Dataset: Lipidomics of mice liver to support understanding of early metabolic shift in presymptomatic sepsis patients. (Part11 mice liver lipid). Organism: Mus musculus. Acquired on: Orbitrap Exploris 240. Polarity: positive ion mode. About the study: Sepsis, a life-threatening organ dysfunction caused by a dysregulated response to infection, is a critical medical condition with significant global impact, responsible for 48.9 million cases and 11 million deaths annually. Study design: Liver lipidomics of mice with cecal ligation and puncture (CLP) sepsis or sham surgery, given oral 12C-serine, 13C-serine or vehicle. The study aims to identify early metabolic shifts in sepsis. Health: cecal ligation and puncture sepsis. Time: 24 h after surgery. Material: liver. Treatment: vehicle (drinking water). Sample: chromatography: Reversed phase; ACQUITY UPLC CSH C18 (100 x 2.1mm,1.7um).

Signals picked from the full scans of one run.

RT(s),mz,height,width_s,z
582,227.451,5.7e5,10,-
583,829.576,1.7e6,8,2
583,821.049,1.7e6,10,-
583,866.645,1.0e6,10,-
583,1229.354,9.0e5,11,-
583,1225.347,8.9e5,7,2
583,825.557,6.1e5,10,-
583,883.686,5.6e5,6,-
583,823.100,5.5e5,5,-
583,868.659,5.0e5,4,-
583,202.775,4.2e5,8,-
583,894.556,1.4e6,14,1
583,1216.822,8.0e5,5,-
583,1237.881,7.7e5,8,-
584,900.571,1.5e6,10,-
584,424.778,1.1e6,14,-
584,810.096,7.9e5,5,-
584,1260.879,7.2e5,11,-
585,830.503,1.2e6,13,1
585,702.544,5.5e5,10,1
585,832.046,5.2e5,6,-
585,482.405,3.2e5,15,-
586,824.555,1.0e6,14,-
586,838.220,6.1e5,7,1
586,969.566,4.0e5,5,-
587,732.550,5.9e5,21,-
587,901.575,5.0e5,7,-
587,786.526,3.9e5,4,-
587,874.571,8.2e5,7,1
587,966.561,7.0e5,7,1
587,917.556,6.6e5,9,-
587,994.559,5.6e5,5,-
587,300.144,4.6e5,20,-
587,962.539,4.2e5,7,-
587,869.653,4.1e5,5,-
587,892.284,3.6e5,5,-
587,819.282,3.3e5,4,-
587,702.213,2.9e5,9,-
587,496.422,2.4e5,6,-
588,890.538,4.0e5,7,-
588,868.651,3.0e5,5,-
588,936.231,6.0e5,8,-
588,890.279,3.8e5,6,-
588,915.117,3.1e5,6,-
588,927.268,2.8e5,4,-
588,918.116,1.6e5,6,-
589,837.216,1.1e6,8,-
589,950.247,6.9e5,8,1
589,937.236,5.7e5,7,1
589,512.416,2.1e5,11,-
589,837.519,1.9e5,5,-
589,837.533,1.8e5,5,-
589,331.248,1.7e5,10,-
590,922.217,1.8e6,8,1
590,899.183,5.6e5,9,-
590,920.200,3.0e5,3,-
590,1047.200,2.2e5,8,-
590,900.139,1.8e5,4,1
590,338.342,1.7e5,8,-
590,899.140,1.6e5,5,-
590,968.561,1.6e5,5,-
590,556.442,1.6e5,11,-
590,815.217,1.8e5,9,-
590,804.488,1.6e5,9,-
591,371.240,4.5e5,14,-
592,1044.201,3.1e5,9,1
592,582.509,2.6e5,10,-
592,587.465,4.3e5,9,1
592,603.439,3.4e5,9,-
592,850.249,1.9e5,10,1
595,288.922,2.6e5,9,-
595,350.893,2.3e5,8,-
596,738.549,2.9e5,8,-
596,282.905,2.8e5,9,-
597,722.529,4.2e5,7,-
597,557.457,1.9e5,9,-
597,836.575,1.6e5,3,-
598,708.512,9.3e5,9,1
598,214.918,2.7e5,11,-
598,350.254,1.9e5,13,-
598,848.615,1.6e6,11,-
598,862.634,6.8e5,8,-
598,849.562,4.7e5,3,-
598,438.379,2.1e5,13,-
599,938.538,1.1e6,7,1
599,970.555,7.7e5,6,1
599,893.559,6.7e5,5,-
599,866.544,6.7e5,5,1
599,750.542,4.7e5,4,-
599,526.432,2.8e5,3,-
600,733.620,1.4e6,11,-
600,942.558,1.2e6,7,-
600,844.652,5.3e5,4,-
601,849.620,1.0e6,9,-
601,1226.378,9.3e5,13,-
601,810.086,9.2e5,5,-
602,1232.869,2.0e6,10,1
602,1200.377,1.2e6,9,-
602,1241.858,1.1e6,10,-
602,827.557,8.2e5,6,-
602,839.569,1.8e6,13,2
602,786.777,1.7e6,11,-
602,1249.375,1.3e6,9,-
602,874.571,8.6e5,14,-
602,748.586,7.9e5,10,-
602,854.575,6.6e5,7,-
603,1224.376,1.8e6,14,-
603,819.607,1.7e6,10,-
603,794.606,1.5e6,12,1
603,873.559,9.2e5,14,-
603,860.696,9.0e5,11,-
603,841.583,7.4e5,6,-
603,720.549,6.0e5,5,-
604,1263.855,1.9e6,5,-
604,1262.848,1.5e6,7,-
604,1267.365,1.1e6,5,-
604,734.623,7.3e5,9,-
604,1203.385,9.3e5,8,-
604,1214.885,8.0e5,12,-
604,227.449,7.6e5,10,-
604,1228.357,7.5e5,10,2
605,984.233,1.6e6,10,-
605,807.077,1.2e6,11,-
605,1210.370,1.0e6,8,-
605,1239.361,1.0e6,10,-
605,872.558,9.9e5,8,-
605,1207.855,7.4e5,7,-
606,859.692,1.2e6,12,-
606,907.557,1.0e6,7,-
606,1242.350,9.9e5,12,-
606,1068.773,9.9e5,5,3
606,1248.874,9.2e5,10,-
606,1200.880,8.3e5,13,-
606,1233.364,2.0e6,11,-
606,985.234,1.6e6,9,1
606,203.081,1.6e6,7,-
606,1240.357,1.5e6,10,2
606,843.086,1.4e6,9,-
606,1232.363,1.3e6,11,-
606,1264.353,1.0e6,4,-
606,1330.644,9.9e5,7,-
606,840.568,9.7e5,13,-
606,855.574,7.6e5,6,-
607,906.547,8.4e5,16,-
608,871.559,1.9e6,15,-
608,1248.368,1.1e6,12,-
608,938.538,9.6e5,9,-
608,1266.353,9.4e5,5,2
608,1202.883,1.6e6,12,-
609,807.574,6.9e5,7,-
609,942.559,1.1e6,9,1
609,844.653,5.8e5,9,-
609,871.050,4.3e5,3,-
610,877.574,1.3e6,17,-
610,810.084,8.2e5,6,-
610,827.559,7.8e5,5,-
610,841.579,4.6e5,5,-
610,988.238,4.0e5,5,-
611,854.576,5.5e5,7,-
611,850.571,4.8e5,6,-
611,821.584,4.6e5,5,-
611,222.112,2.5e5,15,-
611,866.544,7.5e5,9,-
611,944.564,5.4e5,4,-
611,659.545,4.7e5,9,-
611,758.223,3.5e5,5,-
613,970.555,7.3e5,10,-
613,893.557,6.4e5,8,1
613,1049.200,2.8e5,7,-
613,1012.264,2.3e5,6,-
613,463.130,1.8e5,11,-
613,856.584,1.6e5,5,-
613,658.539,9.5e5,11,-
613,796.583,8.0e5,9,-
613,822.594,2.6e5,3,-
614,1044.202,1.6e6,11,1
614,700.587,2.3e5,5,-
614,861.526,1.8e5,4,-
615,686.572,4.1e5,8,1
615,214.918,2.6e5,12,-
615,908.552,1.7e5,4,-
615,663.495,6.3e5,11,-
615,238.099,1.6e5,8,-
616,1073.234,3.1e5,5,1
616,1072.232,2.5e5,9,-
617,1100.267,3.1e5,10,1
617,350.893,2.0e5,7,-
617,288.922,1.7e5,7,-
618,468.389,2.1e5,14,-
619,679.471,5.6e5,9,-
619,282.905,2.8e5,10,-
619,653.453,3.5e5,7,-
619,760.234,1.6e5,9,-
620,371.241,7.5e5,12,-
620,803.285,3.1e5,7,1
621,637.481,3.6e5,7,-
621,440.358,1.8e5,11,-
621,225.132,1.8e5,11,-
621,871.600,4.8e5,8,-
621,802.283,3.2e5,7,-
621,833.586,3.2e5,6,-
621,630.457,3.0e5,7,-
622,890.281,3.8e5,8,-
622,855.150,2.5e5,5,-
622,710.395,2.3e5,5,-
622,432.280,1.8e5,9,-
622,338.342,1.8e5,7,-
623,876.266,6.6e5,9,1
623,879.266,3.2e5,4,-
623,942.477,3.1e5,5,-
623,297.082,2.7e5,11,-
623,797.054,2.6e5,6,-
623,508.582,2.5e5,7,-
623,387.215,2.2e5,8,-
623,854.515,2.2e5,4,-
623,778.249,7.1e5,11,1
623,936.460,3.2e5,8,-
623,1193.280,3.2e5,3,-
623,829.498,3.0e5,4,-
623,632.525,3.0e5,7,-
623,861.240,2.8e5,5,-
623,388.254,2.2e5,12,-
623,228.105,2.2e5,13,-
623,596.225,1.9e5,6,-
624,870.600,6.2e5,9,-
624,614.484,4.9e5,21,-
624,716.527,4.6e5,6,-
624,926.255,3.7e5,9,-
624,570.456,3.1e5,6,-
624,1105.170,3.1e5,7,-
625,745.622,1.9e6,8,1
625,817.191,1.8e6,9,1
625,782.567,1.0e6,12,-
625,784.584,7.0e5,10,-
625,613.481,6.9e5,17,-
625,768.698,5.8e5,3,-
625,684.557,5.2e5,6,-
625,807.568,4.9e5,11,-
625,878.268,4.7e5,10,-
625,867.470,4.6e5,5,-
625,789.034,3.4e5,9,-
625,636.556,3.1e5,7,-
625,734.570,2.8e5,12,-
625,874.486,1.1e6,17,-
625,629.455,6.9e5,14,-
625,771.635,5.1e5,7,-
625,860.239,3.2e5,6,-
625,1191.282,3.0e5,7,-
625,512.416,2.8e5,11,-
625,445.120,2.4e5,12,-
626,758.571,1.8e6,13,-
626,627.534,1.4e6,9,-
626,719.578,8.9e5,8,-
626,1182.292,6.9e5,10,2
626,355.070,5.5e5,9,-
626,824.473,4.0e5,11,-
626,1039.312,3.8e5,8,-
626,227.452,3.4e5,10,-
626,403.754,3.1e5,14,-
627,203.086,1.4e6,10,-
627,999.153,8.5e5,10,-
627,783.571,7.3e5,5,-
627,963.249,6.0e5,10,-
627,1060.346,5.5e5,10,-
627,851.624,5.1e5,10,-
627,853.507,9.7e5,13,-
627,359.028,4.6e5,11,-
627,827.630,4.5e5,12,-
627,1047.201,3.7e5,11,-
627,297.082,3.4e5,8,-
627,967.245,3.4e5,7,-
627,227.447,2.8e5,11,-
628,788.029,1.8e6,9,2
628,745.556,1.2e6,13,1
628,1171.300,1.2e6,7,2
628,1431.001,1.1e6,7,1
628,1193.782,5.1e5,9,-
628,285.010,3.1e5,10,-
629,628.537,6.4e5,9,-
629,740.557,5.0e5,10,-
629,299.062,4.8e5,13,-
629,721.507,4.7e5,11,-
629,818.608,4.6e5,12,-
629,331.248,3.6e5,12,-
629,1058.351,1.9e6,12,1
629,748.586,1.7e6,9,1
629,964.252,6.1e5,10,-
629,664.495,3.9e5,8,-
630,1041.335,1.8e6,10,1
630,1342.926,1.8e6,8,1
630,852.508,1.5e6,15,-
630,1021.216,7.9e5,7,1
630,999.181,6.7e5,7,-
630,778.587,4.6e5,11,-
630,836.530,4.5e5,15,-
630,524.454,4.1e5,12,-
630,267.211,3.9e5,12,-
630,812.519,1.3e6,18,-
630,1032.314,3.6e5,13,-
630,842.475,2.9e5,18,-
631,1040.335,1.6e6,14,-
631,523.450,7.4e5,12,-
631,875.492,5.3e5,18,-
631,236.168,3.8e5,22,-
631,452.394,2.6e5,5,-
632,820.621,1.8e6,13,-
632,1370.957,5.2e5,6,1
632,828.491,2.9e5,10,-
632,804.489,2.7e5,5,-
632,424.363,2.6e5,4,-
632,937.462,2.3e5,5,-
632,858.513,2.1e5,5,-
632,796.622,1.5e6,10,1
632,224.128,1.0e6,176,1
632,694.496,8.2e5,11,1
632,1019.216,7.0e5,13,1
632,1025.300,4.0e5,14,-
632,242.121,2.3e5,178,-
632,764.532,2.1e5,3,-
633,371.240,8.1e5,9,1
633,813.522,5.7e5,18,-
633,848.508,4.2e5,9,-
633,572.437,2.3e5,5,-
633,904.469,2.2e5,5,-
633,851.521,1.8e5,3,-
634,821.626,8.6e5,13,-
634,1006.238,3.4e5,3,-
634,1104.902,2.4e5,3,-
634,864.460,1.8e5,5,-
634,562.517,7.1e5,11,1
634,1039.314,4.5e5,7,-
634,816.550,4.2e5,11,1
634,942.477,2.9e5,6,1
634,578.491,2.5e5,7,-
634,350.254,2.4e5,11,-
634,563.443,2.4e5,5,-
634,222.112,2.3e5,147,-
634,579.419,1.7e5,3,-
635,703.215,1.6e5,40,-
635,629.196,1.6e5,114,-
636,540.453,1.2e6,8,1
636,274.274,2.0e5,155,-
637,540.535,1.8e6,11,-
637,772.587,2.4e5,13,-
639,541.538,7.0e5,11,1
639,613.625,2.6e5,10,1
639,791.614,2.2e5,20,-
640,985.237,1.2e6,11,1
640,984.236,1.1e6,11,-
640,539.447,1.6e5,13,-
640,1012.263,2.0e5,10,1
641,988.235,3.6e5,11,1
644,824.615,6.4e5,23,1
648,863.635,2.5e5,15,1
649,608.525,1.9e5,9,1
650,822.637,6.4e5,13,1
651,862.631,4.2e5,17,-
651,1256.002,3.3e5,7,1
651,613.481,3.0e5,8,-
651,862.253,2.4e5,9,1
651,661.553,1.8e5,9,-
651,603.536,1.5e5,11,-
651,676.589,1.1e6,8,1
651,834.220,9.5e5,10,1
651,690.604,2.7e5,7,1
651,629.454,1.9e5,9,-
651,675.567,1.8e5,11,-
651,566.470,1.7e5,13,-
651,427.817,1.7e5,9,-
651,258.098,1.7e5,156,-
652,828.506,5.9e5,12,1
652,850.489,5.7e5,12,1
652,617.514,2.8e5,8,1
652,797.587,1.6e5,9,1
653,858.597,5.4e5,8,1
653,817.644,4.8e5,9,1
653,789.523,3.2e5,12,-
653,912.456,2.0e5,12,1
653,864.249,1.7e5,9,1
653,1488.101,5.4e5,8,1
653,896.570,2.6e5,13,1
653,777.610,2.1e5,9,-
653,203.086,1.9e5,9,-
653,968.577,1.8e5,7,1
654,850.572,7.7e5,8,1
654,782.505,5.0e5,11,1
654,763.527,1.6e5,5,-
655,794.607,1.2e6,9,1
655,371.241,7.1e5,14,1
655,788.518,6.2e5,13,-
655,839.632,4.4e5,24,1
656,918.473,2.1e5,13,-
656,902.587,1.8e5,11,1
657,752.559,1.4e6,11,1
657,771.572,5.0e5,14,-
659,798.540,2.1e5,10,1
663,670.188,2.3e5,10,1
664,774.253,1.7e5,10,1
666,968.205,1.6e5,12,1
667,1100.266,2.0e5,22,-
